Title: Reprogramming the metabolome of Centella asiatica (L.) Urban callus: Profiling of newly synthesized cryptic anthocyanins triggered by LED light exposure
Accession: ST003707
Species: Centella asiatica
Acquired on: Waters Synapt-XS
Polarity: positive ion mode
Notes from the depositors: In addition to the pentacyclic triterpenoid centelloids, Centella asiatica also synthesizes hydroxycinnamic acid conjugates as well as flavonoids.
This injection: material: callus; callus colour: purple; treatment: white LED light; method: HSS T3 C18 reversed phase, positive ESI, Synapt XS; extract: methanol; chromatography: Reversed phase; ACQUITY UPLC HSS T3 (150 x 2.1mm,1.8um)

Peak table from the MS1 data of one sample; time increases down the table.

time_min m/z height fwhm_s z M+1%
8.19 243.154 3.9e2 2 - -
8.19 375.160 2.5e2 2 - -
8.19 370.202 4.1e2 2 - -
8.20 443.203 5.1e2 3 - -
8.20 245.119 2.0e2 3 - -
8.20 396.218 4.3e2 2 - -
8.20 354.317 2.7e2 7 - -
8.20 280.123 2.7e2 3 - -
8.21 252.110 2.6e2 3 - -
8.21 280.118 2.7e2 4 - -
8.21 354.237 2.0e2 2 - -
8.22 484.287 1.9e2 2 - -
8.22 355.137 5.4e2 2 - -
8.22 245.205 2.4e2 2 - -
8.22 349.211 4.5e2 3 - -
8.22 461.188 2.8e2 2 - -
8.22 461.173 2.4e2 3 - -
8.22 187.142 2.3e2 5 - -
8.22 339.135 1.8e2 1 - -
8.23 461.182 3.8e2 3 - -
8.23 158.110 1.9e2 4 - -
8.23 427.241 1.8e2 3 - -
8.23 327.229 4.0e2 2 - -
8.24 354.314 3.0e2 2 - -
8.24 158.973 2.6e2 3 - -
8.24 448.220 2.2e2 2 - -
8.24 448.234 2.5e2 2 - -
8.24 194.136 2.0e2 4 - -
8.26 247.188 3.2e2 15 - -
8.26 280.123 3.0e2 5 - -
8.26 171.169 1.9e2 2 - -
8.27 224.147 3.3e2 4 - -
8.27 187.145 2.7e2 2 - -
8.28 177.069 4.2e2 2 - -
8.28 302.178 3.1e2 2 - -
8.28 293.143 3.0e2 3 - -
8.29 281.174 3.5e2 2 - -
8.29 357.148 3.3e2 3 - -
8.29 187.141 2.7e2 1 - -
8.29 339.141 1.9e2 3 - -
